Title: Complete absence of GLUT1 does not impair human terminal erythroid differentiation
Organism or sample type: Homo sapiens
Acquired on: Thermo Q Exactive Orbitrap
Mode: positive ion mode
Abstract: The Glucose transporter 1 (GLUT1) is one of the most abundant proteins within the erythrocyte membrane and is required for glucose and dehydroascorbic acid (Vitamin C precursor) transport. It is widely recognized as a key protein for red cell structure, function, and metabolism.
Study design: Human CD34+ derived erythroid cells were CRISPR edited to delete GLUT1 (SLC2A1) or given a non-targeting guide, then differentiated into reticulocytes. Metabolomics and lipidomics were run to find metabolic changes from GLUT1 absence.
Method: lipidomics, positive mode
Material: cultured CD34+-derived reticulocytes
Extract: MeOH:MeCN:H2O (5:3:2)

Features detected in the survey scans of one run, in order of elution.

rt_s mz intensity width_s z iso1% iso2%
5 1024.2987 7.8e3 5 - - -
8 258.0020 1.1e4 5 - - -
8 175.9989 9.8e3 4 - - -
8 1025.2585 8.9e3 5 - - -
9 200.2008 9.7e3 5 - - -
20 332.9115 1.9e5 6 - - -
20 403.9964 1.7e5 5 - - -
20 344.9825 1.4e5 19 - - -
22 227.1154 1.9e5 9 - - -
22 206.0552 1.4e5 8 - - -
22 364.8599 1.1e5 5 - - -
22 236.9981 8.8e4 8 - - -
23 529.9862 1.9e5 9 - - -
23 397.1408 1.6e5 12 - - -
23 507.3402 1.5e5 5 - - -
23 439.1878 1.3e5 14 - - -
23 206.1517 1.3e5 5 - - -
23 289.9802 1.3e5 15 - - -
23 247.0038 1.3e5 35 - - -
23 352.2227 1.2e5 6 - - -
23 415.1513 1.1e5 12 - - -
23 156.0765 1.0e5 9 - - -
23 130.0863 9.8e4 16 - - -
23 299.1573 9.1e4 14 - - -
23 337.1403 8.6e4 5 - - -
23 170.0941 7.7e4 31 - - -
23 313.8998 7.4e4 12 - - -
24 304.9221 1.6e5 12 - - -
24 457.1982 1.4e5 15 - - -
24 428.0365 1.1e5 29 - - -
24 545.9587 9.8e4 10 - - -
24 304.0660 8.0e4 13 - - -
24 255.1007 6.6e4 13 - - -
24 265.1796 4.7e4 10 - - -
25 519.1342 1.8e5 4 - - -
25 317.1720 1.8e5 5 - - -
25 333.1460 1.3e5 4 - - -
25 272.0175 1.0e5 17 - - -
25 221.1171 9.8e4 4 - - -
25 266.2336 6.1e4 9 - - -
25 252.1628 5.7e4 21 - - -
25 274.0126 4.4e4 16 - - -
25 243.0261 4.0e4 18 - - -
25 378.9307 4.0e4 30 - - -
27 358.2275 9.3e4 5 - - -
27 159.0416 4.8e4 19 - - -
28 331.1303 1.5e5 7 - - -
28 505.1985 9.9e4 14 - - -
28 483.1990 9.1e4 8 - - -
28 315.1562 8.8e4 12 - - -
28 163.1116 8.1e4 5 - - -
28 269.1281 6.9e4 4 - - -
28 209.1023 4.8e4 5 - - -
28 329.1492 4.4e4 9 - - -
28 229.0473 3.7e4 30 - - -
28 206.0275 3.4e4 33 - - -
28 563.9217 2.8e4 30 - - -
29 140.1045 1.3e5 146 - - -
29 331.0066 6.9e4 18 - - -
29 423.2136 6.1e4 18 - - -
29 441.2244 5.7e4 16 - - -
29 177.0911 3.8e4 9 - - -
29 487.1880 3.5e4 10 - - -
29 350.0015 2.6e4 25 - - -
31 239.1261 1.5e5 7 - - -
31 368.2428 1.4e5 7 - - -
31 140.0681 1.0e5 16 - - -
31 453.1671 3.8e4 12 - - -
32 154.1201 1.2e5 146 - - -
33 259.1693 1.9e5 5 - - -
33 451.2091 9.4e4 8 - - -
33 381.3109 6.5e4 5 - - -
33 435.2352 4.6e4 5 - - -
33 362.7588 4.3e4 16 - - -
33 469.3635 3.8e4 9 - - -
33 158.1540 3.0e4 27 - - -
33 179.0353 2.7e4 8 - - -
35 430.2433 1.8e5 4 - - -
35 329.0066 9.5e4 30 - - -
35 441.1309 5.6e4 8 - - -
35 279.1930 5.3e4 5 - - -
35 278.1876 4.7e4 5 - - -
35 296.9280 3.8e4 38 - - -
36 223.0635 1.9e5 7 - - -
36 439.3641 9.9e4 6 - - -
36 281.1747 7.5e4 5 - - -
36 429.2392 3.2e4 18 - - -
36 287.2443 2.0e4 18 - - -
36 341.0035 1.8e4 21 - - -
37 868.5518 1.4e5 9 1 50 -
37 223.1327 8.8e4 5 - - -
37 277.2157 3.3e4 16 - - -
38 149.0596 1.5e5 5 - - -
38 227.1275 1.4e5 5 - - -
38 283.1900 1.3e5 5 - - -
38 585.1420 1.3e5 5 - - -
38 451.2208 1.2e5 5 - - -
38 459.0917 1.0e5 5 - - -
38 399.1442 8.7e4 8 - - -
38 399.0885 8.6e4 5 - - -
38 569.1684 8.1e4 5 - - -
38 298.1871 7.7e4 29 - - -
38 601.1161 6.7e4 5 - - -
38 219.1380 3.4e4 9 - - -
38 724.5093 2.6e4 10 - - -
40 452.2188 1.3e5 7 - - -
40 510.2722 1.1e5 7 - - -
40 453.3796 7.2e4 5 - - -
40 132.1020 1.8e4 52 - - -
41 297.1591 6.6e4 31 - - -
42 453.1670 1.6e5 4 - - -
42 411.2374 8.4e4 4 - - -
42 415.2112 6.9e4 5 - - -
44 280.9546 3.8e4 51 - - -
44 282.9492 1.8e4 20 - - -
45 594.1597 1.5e5 4 - - -
45 146.1651 1.1e5 74 - - -
45 359.3264 1.0e5 4 - - -
45 262.9819 9.1e4 52 - - -
45 395.2425 7.6e4 6 1 36 -
45 433.1984 4.7e4 5 - - -
45 417.2245 4.5e4 4 - - -
45 193.1223 4.2e4 8 - - -
45 362.9570 4.0e4 29 - - -
45 288.9920 3.0e4 23 - - -
45 278.9552 2.6e4 38 - - -
45 173.0781 2.0e4 21 - - -
45 146.0811 1.8e4 14 - - -
45 263.1602 1.7e4 21 - - -
45 245.2336 1.5e4 29 - - -
46 163.1112 9.9e4 5 - - -
46 358.2218 7.7e4 5 - - -
46 219.1742 7.0e4 6 - - -
46 205.1221 6.2e4 5 - - -
46 142.0349 5.4e4 74 - - -
46 167.0484 5.2e4 68 - - -
46 222.0050 4.6e4 53 - - -
46 241.0359 4.0e4 81 - - -
46 156.0787 3.8e4 63 - - -
46 206.0775 3.4e4 55 - - -
46 201.0627 3.0e4 87 - - -
46 136.0617 2.7e4 91 - - -
46 319.2264 2.4e4 6 - - -
46 188.1757 2.0e4 26 - - -
46 344.2278 1.9e4 17 - - -
46 1056.2864 1.7e4 44 - - -
46 555.1759 1.7e4 43 - - -
48 240.2319 8.1e4 4 - - -
48 209.1536 4.0e4 12 - - -
48 1119.2411 2.3e4 64 - - -
48 463.1308 1.4e4 23 - - -
49 184.0455 2.2e4 49 - - -
49 365.1361 1.4e4 13 - - -
50 370.2587 6.7e4 5 - - -
52 293.2086 6.5e4 23 - - -
52 325.2009 5.9e4 5 - - -
52 299.3057 5.5e4 5 - - -
52 222.0549 5.4e4 61 - - -
52 244.1029 4.7e4 82 - - -
52 227.1060 3.7e4 70 - - -
52 226.1092 2.4e4 56 - - -
52 1176.2097 2.4e4 52 - - -
52 241.0494 2.4e4 57 - - -
52 169.1335 2.0e4 44 - - -
52 258.0886 1.6e4 14 - - -
52 312.9019 1.4e4 12 - - -
52 183.0979 1.3e4 14 - - -
53 285.2900 1.1e5 8 1 20 -
53 409.3424 1.0e5 7 1 29 -
53 257.2334 7.0e4 33 - - -
53 221.1172 4.4e4 8 - - -
53 447.2982 4.0e4 5 - - -
53 166.0514 4.0e4 72 - - -
53 982.2778 2.6e4 50 - - -
53 431.3248 2.5e4 5 - - -
53 1178.2082 2.5e4 68 - - -
53 309.1823 2.0e4 18 - - -
53 241.1107 1.6e4 8 - - -
53 198.9890 1.3e4 13 - - -
54 271.2267 1.1e5 21 - - -
54 467.3484 5.2e4 5 - - -
55 234.0521 1.9e5 40 - - -
55 233.0543 8.4e4 42 - - -
55 235.0498 3.2e4 35 - - -
55 441.2611 2.9e4 7 - - -
55 139.9146 2.1e4 47 - - -
55 630.1931 2.0e4 44 - - -
55 987.2342 1.6e4 23 - - -
55 669.2208 1.3e4 9 - - -
55 192.0416 1.3e4 9 - - -
57 202.0923 6.0e4 107 - - -
57 313.2735 5.2e4 25 - - -
57 179.0352 3.8e4 66 - - -
57 183.0615 3.6e4 73 - - -
57 1116.2422 3.1e4 68 1 99 -
57 243.2179 2.5e4 44 - - -
57 174.0310 2.1e4 35 - - -
57 225.2211 2.1e4 12 - - -
57 225.0720 1.8e4 26 - - -
57 191.1794 1.7e4 5 - - -
57 834.2156 1.6e4 16 - - -
57 171.1129 1.4e4 17 - - -
57 286.2378 1.3e4 12 - - -
58 224.0627 5.1e4 5 - - -
58 283.1214 3.3e4 5 - - -
58 838.5414 2.5e4 8 - - -
58 419.7746 2.3e4 7 - - -
58 272.2301 2.0e4 14 - - -
58 177.9807 1.4e4 9 - - -
59 158.0125 5.4e4 77 - - -
59 172.9756 3.6e4 83 - - -
59 175.9852 3.4e4 85 - - -
59 159.1685 2.6e4 44 - - -
59 983.2773 2.0e4 13 - - -
59 181.0330 1.7e4 12 - - -
59 239.1642 1.4e4 7 - - -
61 270.3154 1.8e5 8 1 21 -
61 241.0858 1.5e5 98 1 10 -
61 352.2244 9.2e4 12 1 20 -
61 231.0386 4.6e4 46 - - -
61 241.0256 4.3e4 85 - - -
61 236.2372 3.2e4 12 - - -
61 232.0364 2.0e4 35 - - -
61 243.1185 1.9e4 33 - - -
61 215.0574 1.8e4 20 - - -
61 192.1382 1.5e4 18 - - -
61 191.0099 1.4e4 8 - - -
61 505.1988 1.4e4 12 - - -
61 269.2337 1.4e4 12 - - -
62 267.2794 1.3e5 6 - - -
62 199.0389 3.0e4 69 - - -
62 250.0606 2.5e4 36 - - -
62 1179.2088 2.1e4 23 - - -
62 157.0045 2.0e4 30 - - -
62 776.2298 1.9e4 36 - - -
62 1058.2754 1.6e4 10 - - -
63 248.0651 5.8e4 43 - - -
63 279.2317 5.3e4 112 - - -
63 968.2030 1.7e4 23 - - -
63 174.1125 1.6e4 36 - - -
63 240.0276 1.6e4 14 - - -
65 481.4112 1.4e5 5 - - -
65 268.1038 2.5e4 73 - - -
65 217.1951 1.5e4 14 - - -
65 186.1124 1.3e4 6 - - -
66 297.0824 1.8e5 5 - - -
66 140.0018 1.6e5 99 - - -
66 225.0428 7.3e4 5 - - -
66 299.0615 6.9e4 5 - - -
66 341.1083 5.1e4 8 - - -
66 244.2634 4.4e4 9 - - -
66 225.0585 4.4e4 49 - - -
66 246.1371 4.3e4 112 - - -
66 1177.2097 3.3e4 65 - - -
66 235.2055 3.0e4 20 - - -
66 1054.2963 2.2e4 43 - - -
66 209.1279 1.6e4 30 - - -
67 170.2527 1.7e5 5 - - -
67 212.2371 1.3e5 5 - - -
67 176.9830 5.1e4 90 - - -
67 157.9745 4.5e4 99 - - -
67 355.2876 2.4e4 64 - - -
67 265.2161 1.9e4 42 - - -
67 229.1434 1.8e4 30 - - -
67 152.1070 1.7e4 26 - - -
67 267.1589 1.7e4 17 - - -
67 267.1953 1.6e4 29 - - -
67 300.2023 1.5e4 9 - - -
67 143.9809 1.2e4 21 - - -
68 185.0820 6.3e4 90 - - -
68 194.1175 5.2e4 139 - - -
68 161.0960 5.1e4 16 - - -
68 163.0752 4.5e4 118 - - -
68 128.1071 4.4e4 124 - - -
68 365.1357 3.6e4 5 - - -
68 263.1338 2.9e4 73 - - -
68 144.1019 2.2e4 63 - - -
68 219.0539 2.1e4 17 - - -
68 159.9700 2.1e4 46 - - -
68 344.2278 1.9e4 10 - - -
68 474.2683 1.9e4 16 - - -
68 315.1909 1.9e4 20 - - -
68 142.1227 1.6e4 35 - - -
68 180.1470 1.6e4 20 - - -
68 177.0798 1.6e4 12 - - -
68 248.2372 1.5e4 16 - - -
68 169.1223 1.5e4 23 - - -
68 363.1567 1.4e4 9 - - -
70 541.3522 7.8e4 4 - - -
70 235.1695 6.7e4 6 - - -
70 288.2532 5.1e4 56 - - -
70 348.3261 2.3e4 8 - - -
70 281.1742 1.8e4 26 - - -
70 1057.2813 1.7e4 38 - - -
70 399.2274 1.7e4 6 - - -
70 1055.2973 1.7e4 30 - - -
70 211.1693 1.6e4 30 - - -
70 166.0863 1.4e4 14 - - -
71 255.2793 6.8e4 5 - - -
71 161.0658 4.6e4 102 - - -
71 200.0040 2.3e4 61 - - -
71 303.2313 2.0e4 14 - - -
71 184.1695 1.8e4 21 - - -
71 239.1642 1.6e4 7 - - -
72 480.3265 2.3e4 9 - - -
72 239.2003 1.9e4 30 - - -
72 186.1488 1.9e4 46 - - -
72 313.2364 1.4e4 9 - - -
74 262.2528 1.8e5 12 1 18 -
74 616.4627 1.5e5 5 - - -
74 254.2477 8.1e4 4 - - -
74 360.2294 6.2e4 12 - - -
74 491.7956 6.1e4 5 2 74 -
74 400.2218 5.9e4 12 - - -
74 583.3953 5.3e4 7 - - -
74 416.1961 3.3e4 9 - - -
74 574.2776 2.0e4 18 - - -
74 341.1744 1.6e4 12 - - -
75 313.1432 1.9e5 9 1 20 -
75 335.1252 1.1e5 14 - - -
75 351.0992 1.1e5 8 - - -
75 509.3261 9.3e4 7 - - -
75 221.1536 8.1e4 7 - - -
75 366.2403 4.6e4 9 - - -
75 546.3197 4.3e4 5 - - -
75 371.1963 3.4e4 8 - - -
75 249.0629 3.2e4 42 - - -
75 449.3377 1.7e4 9 - - -
76 448.3632 1.7e5 5 - - -
76 190.0120 4.1e4 44 - - -
76 986.2342 2.4e4 57 - - -
76 660.3528 1.9e4 14 - - -
76 191.0098 1.7e4 13 - - -
76 343.2953 1.5e4 16 - - -
76 311.2580 1.3e4 8 - - -
78 205.0859 1.7e5 27 - - -
78 268.2633 1.7e5 4 - - -
78 267.1718 1.5e5 7 - - -
78 280.1622 1.1e5 7 - - -
78 290.2688 6.3e4 91 - - -
78 297.2422 5.6e4 109 - - -
78 219.2106 5.3e4 7 - - -
78 223.0966 5.2e4 7 - - -
78 265.1433 4.0e4 104 - - -
78 192.0735 2.9e4 14 - - -
78 210.0841 2.5e4 17 - - -
78 413.2310 2.0e4 20 - - -
79 337.2736 1.9e5 4 - - -
79 550.2775 1.0e5 14 1 36 -
79 557.3467 5.8e4 12 - - -
79 273.1847 2.3e4 7 - - -
79 462.2926 1.9e4 10 - - -
79 233.0341 1.7e4 34 - - -
79 311.1852 1.6e4 25 - - -
79 223.1329 1.5e4 13 - - -
80 299.3056 1.2e5 4 - - -
80 573.3394 2.1e4 9 - - -
80 139.0179 1.7e4 36 - - -
81 754.4841 1.3e5 4 - - -
81 391.7796 1.3e5 7 - - -
81 782.5514 1.0e5 9 1 58 -
81 398.3262 6.8e4 4 - - -
81 576.2930 4.0e4 12 - - -
81 504.3483 2.6e4 29 - - -
81 178.1226 1.9e4 38 - - -
81 1055.2965 1.7e4 13 - - -
81 283.2267 1.6e4 23 - - -
83 291.2532 1.6e5 5 - - -
83 633.1739 4.8e4 35 - - -
83 578.2722 4.1e4 14 - - -
83 299.1641 2.2e4 20 - - -
83 192.0073 1.9e4 36 - - -
83 202.1288 1.6e4 44 - - -
84 810.5548 1.4e5 5 - - -
84 249.2048 7.4e4 47 - - -
84 280.2634 7.0e4 10 - - -
84 235.1694 6.8e4 8 - - -
84 269.2108 6.4e4 123 - - -
84 846.5481 4.4e4 12 1 51 -
84 143.1542 3.7e4 50 - - -
84 253.1800 1.8e4 30 - - -
84 260.0566 1.8e4 20 - - -
85 242.2476 1.8e5 7 1 15 -
85 766.5303 1.5e5 5 - - -
85 386.3261 5.8e4 7 - - -
85 177.0434 4.3e4 80 - - -
85 127.1230 2.5e4 42 - - -
85 265.2524 2.4e4 20 - - -
85 239.2004 2.0e4 12 - - -
85 197.0219 1.8e4 43 - - -
85 210.1966 1.8e4 17 - - -
85 182.0220 1.7e4 21 - - -
87 722.5040 1.7e5 5 - - -
87 523.3415 1.2e5 4 - - -
87 363.2889 1.2e5 7 - - -
87 632.1708 9.5e4 31 - - -
87 528.2931 8.9e4 5 - - -
87 467.2790 8.2e4 4 - - -
87 254.2477 7.0e4 5 - - -
87 558.3792 6.5e4 18 - - -
